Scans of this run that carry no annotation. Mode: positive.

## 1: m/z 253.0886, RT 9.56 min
| m/z | rel. int. |
|---|---|
| 59.064 | 40 |
| 116.969 | 66 |
| 134.979 | 5 |
| 195.037 | 100 |
| 253.092 | 11 |

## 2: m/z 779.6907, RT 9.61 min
| m/z | rel. int. |
|---|---|
| 59.063 | 8 |
| 221.048 | 14 |
| 222.051 | 5 |
| 237.041 | 7 |
| 238.047 | 5 |
| 379.286 | 9 |
| 473.328 | 8 |
| 474.330 | 19 |
| 492.348 | 12 |
| 663.569 | 5 |
| 719.589 | 20 |
| 726.617 | 15 |
| 732.582 | 10 |
| 743.450 | 10 |
| 743.478 | 4 |
| 744.620 | 100 |
| 744.671 | 4 |
| 761.672 | 4 |
| 762.626 | 17 |

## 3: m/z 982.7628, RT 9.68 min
| m/z | rel. int. |
|---|---|
| 59.063 | 5 |
| 184.073 | 3 |
| 281.052 | 4 |
| 282.048 | 2 |
| 291.230 | 1 |
| 292.235 | 1 |
| 341.026 | 1 |
| 342.020 | 1 |
| 355.070 | 4 |
| 356.074 | 3 |
| 401.983 | 1 |
| 415.034 | 1 |
| 429.099 | 1 |
| 430.075 | 1 |
| 431.084 | 2 |
| 503.095 | 2 |
| 504.112 | 2 |
| 505.105 | 3 |
| 703.621 | 1 |
| 704.615 | 4 |
| 704.668 | 1 |
| 787.606 | 3 |
| 788.614 | 21 |
| 897.666 | 5 |
| 897.689 | 11 |
| 897.734 | 2 |
| 900.741 | 1 |
| 922.419 | 1 |
| 922.642 | 2 |
| 922.740 | 1 |
| 923.576 | 1 |
| 951.483 | 1 |
| 965.255 | 2 |
| 965.697 | 2 |
| 965.729 | 4 |
| 982.772 | 100 |

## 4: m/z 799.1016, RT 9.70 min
| m/z | rel. int. |
|---|---|
| 217.018 | 56 |
| 411.046 | 100 |
| 587.065 | 5 |
| 605.069 | 34 |
| 799.101 | 13 |

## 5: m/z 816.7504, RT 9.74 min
| m/z | rel. int. |
|---|---|
| 184.073 | 11 |
| 261.221 | 5 |
| 517.424 | 35 |
| 519.440 | 100 |
| 521.455 | 53 |
| 543.440 | 10 |
| 545.455 | 36 |
| 547.472 | 11 |
| 571.471 | 25 |
| 573.486 | 25 |
| 575.501 | 4 |
| 599.502 | 66 |
| 601.519 | 33 |
| 758.570 | 14 |
| 781.668 | 7 |
| 799.679 | 39 |

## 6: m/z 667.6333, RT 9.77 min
| m/z | rel. int. |
|---|---|
| 59.063 | 41 |
| 217.018 | 3 |
| 325.309 | 7 |
| 368.339 | 4 |
| 369.354 | 20 |
| 370.353 | 16 |
| 571.883 | 4 |
| 650.554 | 2 |
| 650.662 | 6 |
| 667.629 | 100 |

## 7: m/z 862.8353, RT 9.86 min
| m/z | rel. int. |
|---|---|
| 549.486 | 8 |
| 563.464 | 5 |
| 575.501 | 100 |
| 577.513 | 13 |
| 603.532 | 71 |
| 845.717 | 7 |
| 862.825 | 69 |

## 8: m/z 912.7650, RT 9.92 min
| m/z | rel. int. |
|---|---|
| 577.516 | 15 |
| 599.501 | 4 |
| 601.516 | 62 |
| 603.531 | 29 |
| 613.478 | 4 |
| 625.508 | 3 |
| 895.735 | 16 |
| 899.706 | 6 |
| 912.762 | 100 |

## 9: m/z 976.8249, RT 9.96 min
| m/z | rel. int. |
|---|---|
| 100.113 | 6 |
| 184.081 | 1 |
| 337.269 | 1 |
| 574.505 | 1 |
| 599.492 | 5 |
| 599.519 | 5 |
| 600.521 | 2 |
| 609.444 | 1 |
| 610.455 | 2 |
| 623.483 | 3 |
| 647.494 | 5 |
| 647.525 | 1 |
| 649.495 | 2 |
| 782.557 | 17 |
| 782.695 | 1 |
| 836.717 | 1 |
| 894.716 | 3 |
| 894.747 | 1 |
| 913.492 | 2 |
| 916.606 | 2 |
| 944.746 | 4 |
| 976.825 | 100 |

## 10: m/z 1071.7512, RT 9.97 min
| m/z | rel. int. |
|---|---|
| 195.036 | 100 |
| 849.688 | 12 |
| 876.689 | 5 |
| 877.705 | 10 |
| 1071.753 | 67 |

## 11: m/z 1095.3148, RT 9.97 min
| m/z | rel. int. |
|---|---|
| 59.064 | 5 |
| 116.967 | 1 |
| 184.072 | 3 |
| 195.036 | 6 |
| 434.173 | 1 |
| 849.677 | 1 |
| 849.702 | 5 |
| 873.687 | 1 |
| 900.684 | 10 |
| 900.718 | 5 |
| 901.700 | 7 |
| 901.732 | 6 |
| 999.789 | 1 |
| 1029.841 | 7 |
| 1035.597 | 3 |
| 1059.891 | 3 |
| 1071.889 | 7 |
| 1076.908 | 5 |
| 1095.323 | 100 |

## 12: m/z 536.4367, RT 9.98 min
| m/z | rel. int. |
|---|---|
| 133.108 | 4 |
| 143.087 | 2 |
| 145.109 | 4 |
| 147.115 | 2 |
| 157.102 | 7 |
| 171.114 | 4 |
| 173.135 | 7 |
| 175.146 | 2 |
| 177.170 | 2 |
| 185.128 | 2 |
| 187.146 | 2 |
| 189.166 | 5 |
| 199.146 | 3 |
| 201.159 | 3 |
| 209.133 | 3 |
| 221.089 | 2 |
| 221.123 | 2 |
| 241.196 | 3 |
| 249.156 | 2 |
| 267.216 | 3 |
| 281.051 | 11 |
| 307.245 | 3 |
| 319.253 | 2 |
| 338.302 | 3 |
| 341.026 | 6 |
| 415.039 | 9 |
| 444.375 | 41 |
| 476.093 | 4 |
| 503.100 | 4 |
| 519.137 | 11 |
| 536.437 | 100 |

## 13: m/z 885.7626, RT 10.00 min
| m/z | rel. int. |
|---|---|
| 59.063 | 22 |
| 882.848 | 1 |
| 882.916 | 2 |
| 885.754 | 100 |

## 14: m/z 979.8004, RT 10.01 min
| m/z | rel. int. |
|---|---|
| 59.064 | 2 |
| 59.073 | 1 |
| 117.105 | 2 |
| 184.076 | 2 |
| 245.230 | 1 |
| 571.466 | 1 |
| 573.472 | 1 |
| 573.496 | 1 |
| 574.463 | 1 |
| 574.492 | 2 |
| 574.522 | 4 |
| 599.494 | 10 |
| 600.498 | 6 |
| 601.503 | 1 |
| 602.525 | 1 |
| 623.511 | 1 |
| 624.494 | 6 |
| 625.511 | 1 |
| 650.505 | 1 |
| 785.589 | 16 |
| 785.656 | 8 |
| 836.672 | 1 |
| 849.705 | 7 |
| 894.726 | 3 |
| 904.730 | 3 |
| 921.745 | 3 |
| 926.764 | 4 |
| 926.799 | 5 |
| 944.801 | 10 |
| 944.848 | 4 |
| 961.847 | 4 |
| 962.819 | 6 |
| 979.807 | 100 |

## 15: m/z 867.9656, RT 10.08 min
| m/z | rel. int. |
|---|---|
| 149.131 | 10 |
| 184.070 | 12 |
| 311.266 | 15 |
| 523.482 | 13 |
| 533.449 | 33 |
| 535.472 | 72 |
| 547.450 | 47 |
| 547.488 | 40 |
| 561.476 | 74 |
| 561.507 | 20 |
| 563.786 | 100 |
| 564.784 | 26 |
| 564.806 | 72 |
| 565.808 | 81 |
| 568.534 | 27 |
| 571.492 | 27 |
| 573.478 | 61 |
| 573.518 | 14 |
| 578.500 | 10 |
| 578.522 | 48 |
| 579.522 | 86 |
| 580.520 | 31 |
| 580.543 | 55 |
| 597.494 | 84 |
| 601.529 | 21 |
| 611.869 | 70 |
| 611.909 | 70 |
| 612.861 | 14 |
| 612.906 | 49 |
| 782.548 | 32 |
| 807.655 | 73 |
| 808.600 | 24 |
| 809.575 | 24 |
| 809.605 | 16 |
| 850.670 | 8 |
| 850.744 | 50 |

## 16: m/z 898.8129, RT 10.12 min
| m/z | rel. int. |
|---|---|
| 261.221 | 4 |
| 597.486 | 15 |
| 598.489 | 49 |
| 599.495 | 74 |
| 600.505 | 81 |
| 601.509 | 100 |
| 602.520 | 55 |
| 603.524 | 61 |
| 863.736 | 12 |
| 881.747 | 96 |
| 895.888 | 5 |

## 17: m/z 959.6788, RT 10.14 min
| m/z | rel. int. |
|---|---|
| 195.036 | 3 |
| 323.196 | 2 |
| 325.210 | 3 |
| 599.491 | 2 |
| 602.516 | 4 |
| 613.474 | 3 |
| 613.608 | 4 |
| 614.522 | 3 |
| 625.518 | 6 |
| 626.517 | 5 |
| 638.511 | 3 |
| 640.549 | 2 |
| 825.668 | 2 |
| 825.715 | 3 |
| 876.687 | 2 |
| 877.713 | 33 |
| 877.763 | 2 |
| 901.714 | 36 |
| 901.746 | 19 |
| 915.688 | 4 |
| 915.715 | 2 |
| 941.841 | 8 |
| 942.751 | 3 |
| 942.805 | 4 |
| 959.684 | 100 |

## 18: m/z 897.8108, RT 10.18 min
| m/z | rel. int. |
|---|---|
| 203.181 | 6 |
| 269.228 | 6 |
| 287.239 | 10 |
| 288.242 | 5 |
| 313.275 | 7 |
| 337.275 | 7 |
| 338.278 | 4 |
| 339.290 | 5 |
| 550.489 | 4 |
| 574.491 | 5 |
| 575.504 | 63 |
| 576.507 | 100 |
| 578.522 | 6 |
| 597.488 | 24 |
| 598.492 | 48 |
| 599.504 | 42 |
| 600.507 | 79 |
| 601.520 | 25 |
| 602.523 | 48 |
| 603.534 | 4 |
| 604.537 | 8 |
| 623.503 | 16 |
| 624.508 | 36 |
| 625.520 | 5 |
| 626.523 | 12 |
| 862.735 | 11 |
| 880.747 | 84 |
| 894.885 | 6 |

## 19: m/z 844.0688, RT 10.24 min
| m/z | rel. int. |
|---|---|
| 184.072 | 29 |
| 250.247 | 12 |
| 544.549 | 100 |
| 546.534 | 4 |
| 546.561 | 9 |
| 547.468 | 9 |
| 571.477 | 14 |
| 572.593 | 9 |
| 826.799 | 27 |
| 827.704 | 5 |

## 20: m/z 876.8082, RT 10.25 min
| m/z | rel. int. |
|---|---|
| 573.484 | 7 |
| 574.490 | 7 |
| 575.496 | 30 |
| 576.501 | 55 |
| 577.507 | 95 |
| 578.512 | 100 |
| 579.515 | 65 |
| 580.527 | 8 |
| 599.500 | 9 |
| 600.507 | 15 |
| 601.509 | 48 |
| 602.511 | 67 |
| 603.516 | 59 |
| 604.528 | 19 |
| 605.529 | 15 |
| 841.740 | 5 |
| 858.751 | 4 |
| 859.752 | 67 |

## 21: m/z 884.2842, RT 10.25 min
| m/z | rel. int. |
|---|---|
| 264.271 | 3 |
| 287.240 | 1 |
| 339.286 | 1 |
| 561.492 | 1 |
| 563.505 | 6 |
| 575.509 | 3 |
| 576.500 | 1 |
| 578.823 | 2 |
| 579.508 | 1 |
| 579.818 | 28 |
| 580.826 | 22 |
| 581.834 | 12 |
| 582.832 | 1 |
| 585.485 | 5 |
| 586.593 | 4 |
| 587.498 | 9 |
| 589.516 | 6 |
| 597.488 | 4 |
| 599.501 | 9 |
| 601.512 | 4 |
| 603.528 | 2 |
| 611.514 | 2 |
| 611.875 | 14 |
| 612.885 | 13 |
| 613.506 | 2 |
| 613.897 | 5 |
| 625.505 | 1 |
| 627.506 | 1 |
| 866.832 | 19 |
| 867.703 | 2 |
| 867.744 | 5 |
| 867.774 | 2 |
| 884.276 | 100 |

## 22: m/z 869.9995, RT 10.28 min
| m/z | rel. int. |
|---|---|
| 184.078 | 24 |
| 264.271 | 15 |
| 549.507 | 21 |
| 570.553 | 21 |
| 570.575 | 100 |
| 572.594 | 14 |
| 573.477 | 21 |
| 575.512 | 14 |
| 577.523 | 43 |
| 595.472 | 29 |
| 598.591 | 15 |
| 811.594 | 26 |
| 851.745 | 35 |

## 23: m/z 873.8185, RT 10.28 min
| m/z | rel. int. |
|---|---|
| 261.221 | 7 |
| 263.237 | 8 |
| 313.274 | 5 |
| 573.485 | 45 |
| 574.488 | 62 |
| 575.500 | 78 |
| 576.503 | 100 |
| 577.517 | 34 |
| 578.519 | 49 |
| 599.501 | 65 |
| 600.504 | 92 |
| 601.518 | 31 |
| 602.519 | 54 |
| 604.536 | 5 |
| 838.734 | 17 |
| 856.742 | 90 |
| 870.970 | 9 |

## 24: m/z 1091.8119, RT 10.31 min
| m/z | rel. int. |
|---|---|
| 195.035 | 12 |
| 237.083 | 100 |
| 903.742 | 6 |
| 927.747 | 7 |
| 1091.822 | 19 |

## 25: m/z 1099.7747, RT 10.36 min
| m/z | rel. int. |
|---|---|
| 116.967 | 3 |
| 195.036 | 75 |
| 853.725 | 4 |
| 903.742 | 5 |
| 904.743 | 17 |
| 905.745 | 68 |
| 1039.716 | 3 |
| 1099.784 | 100 |

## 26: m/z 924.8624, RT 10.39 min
| m/z | rel. int. |
|---|---|
| 269.226 | 4 |
| 287.237 | 7 |
| 295.242 | 5 |
| 313.256 | 19 |
| 339.289 | 14 |
| 575.502 | 17 |
| 577.517 | 76 |
| 601.518 | 31 |
| 603.533 | 76 |
| 625.517 | 100 |
| 627.533 | 24 |
| 651.533 | 79 |
| 889.761 | 7 |
| 907.772 | 80 |
| 921.821 | 6 |

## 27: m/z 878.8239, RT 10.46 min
| m/z | rel. int. |
|---|---|
| 576.503 | 26 |
| 577.509 | 66 |
| 578.514 | 100 |
| 579.521 | 94 |
| 580.526 | 70 |
| 581.530 | 39 |
| 602.523 | 20 |
| 603.523 | 60 |
| 604.528 | 91 |
| 605.532 | 62 |
| 606.545 | 8 |
| 607.547 | 6 |
| 861.767 | 22 |

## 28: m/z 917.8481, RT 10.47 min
| m/z | rel. int. |
|---|---|
| 611.879 | 6 |
| 612.885 | 67 |
| 613.891 | 100 |
| 614.896 | 13 |

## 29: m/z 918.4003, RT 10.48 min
| m/z | rel. int. |
|---|---|
| 611.896 | 4 |
| 612.884 | 29 |
| 613.889 | 100 |
| 614.897 | 28 |

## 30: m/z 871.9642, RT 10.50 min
| m/z | rel. int. |
|---|---|
| 184.075 | 5 |
| 195.040 | 5 |
| 250.253 | 12 |
| 252.263 | 16 |
| 572.580 | 100 |
| 574.484 | 9 |
| 574.506 | 5 |
| 574.590 | 58 |
| 575.508 | 8 |
| 576.506 | 12 |
| 600.605 | 14 |
| 601.511 | 6 |
| 813.680 | 5 |
| 820.701 | 4 |
| 854.835 | 42 |

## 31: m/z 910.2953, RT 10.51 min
| m/z | rel. int. |
|---|---|
| 604.821 | 1 |
| 605.842 | 16 |
| 606.843 | 20 |
| 607.855 | 18 |
| 608.857 | 17 |
| 609.867 | 12 |
| 610.872 | 10 |
| 611.875 | 7 |
| 612.890 | 4 |
| 613.898 | 2 |
| 627.513 | 1 |
| 910.301 | 100 |

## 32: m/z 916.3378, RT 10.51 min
| m/z | rel. int. |
|---|---|
| 610.872 | 10 |
| 611.878 | 77 |
| 612.886 | 72 |
| 613.891 | 33 |
| 614.893 | 4 |
| 916.337 | 100 |

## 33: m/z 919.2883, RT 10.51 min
| m/z | rel. int. |
|---|---|
| 612.885 | 7 |
| 613.891 | 69 |
| 614.895 | 100 |
| 615.899 | 9 |

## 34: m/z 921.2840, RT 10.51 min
| m/z | rel. int. |
|---|---|
| 613.890 | 24 |
| 614.893 | 65 |
| 615.897 | 100 |
| 616.900 | 85 |

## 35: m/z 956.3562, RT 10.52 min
| m/z | rel. int. |
|---|---|
| 59.063 | 6 |
| 100.113 | 1 |
| 577.523 | 2 |
| 615.902 | 1 |
| 615.930 | 1 |
| 616.906 | 1 |
| 628.509 | 1 |
| 682.577 | 1 |
| 762.583 | 1 |
| 921.276 | 2 |
| 921.317 | 1 |
| 939.812 | 1 |
| 953.280 | 1 |
| 954.056 | 1 |
| 956.358 | 100 |

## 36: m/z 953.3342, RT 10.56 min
| m/z | rel. int. |
|---|---|
| 265.250 | 5 |
| 315.266 | 6 |
| 339.288 | 7 |
| 577.510 | 7 |
| 599.489 | 4 |
| 601.514 | 10 |
| 603.530 | 55 |
| 604.535 | 24 |
| 605.545 | 19 |
| 606.551 | 23 |
| 607.557 | 20 |
| 608.573 | 6 |
| 625.521 | 9 |
| 627.532 | 7 |
| 629.545 | 10 |
| 630.546 | 4 |
| 650.528 | 7 |
| 651.525 | 5 |
| 652.529 | 8 |
| 653.544 | 100 |
| 654.553 | 38 |
| 655.566 | 16 |
| 656.566 | 7 |
| 679.564 | 12 |
| 759.581 | 7 |
| 917.786 | 4 |
| 935.800 | 43 |
| 935.847 | 5 |
| 936.802 | 29 |
| 953.330 | 41 |

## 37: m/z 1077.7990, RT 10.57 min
| m/z | rel. int. |
|---|---|
| 116.967 | 4 |
| 195.035 | 96 |
| 883.760 | 13 |
| 1077.797 | 100 |

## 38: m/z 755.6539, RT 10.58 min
| m/z | rel. int. |
|---|---|
| 59.063 | 48 |
| 369.347 | 8 |
| 468.421 | 13 |
| 696.560 | 5 |
| 696.588 | 30 |
| 696.613 | 16 |
| 755.657 | 100 |

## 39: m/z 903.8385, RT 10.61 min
| m/z | rel. int. |
|---|---|
| 603.532 | 71 |
| 604.536 | 100 |
| 886.792 | 10 |

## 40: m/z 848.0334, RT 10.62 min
| m/z | rel. int. |
|---|---|
| 547.487 | 17 |
| 548.511 | 17 |
| 548.563 | 29 |
| 549.487 | 12 |
| 551.479 | 35 |
| 551.511 | 100 |
| 565.498 | 18 |
| 574.492 | 35 |
| 575.503 | 65 |
| 576.486 | 6 |
| 576.520 | 15 |
| 577.529 | 24 |
| 602.492 | 18 |
| 602.542 | 30 |
| 602.553 | 12 |
| 830.820 | 85 |
| 830.847 | 28 |

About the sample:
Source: Homo sapiens
Study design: Fasted plasma from bipolar disorder patients and healthy controls was profiled by lipidomics after a 7-day diet journaling period. The aim is to find differences in lipid concentrations between bipolar and control subjects while correcting for diet, age, gender and medication.
Method: positive mode QTOF
Clinical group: healthy control
Material: fasted plasma
Data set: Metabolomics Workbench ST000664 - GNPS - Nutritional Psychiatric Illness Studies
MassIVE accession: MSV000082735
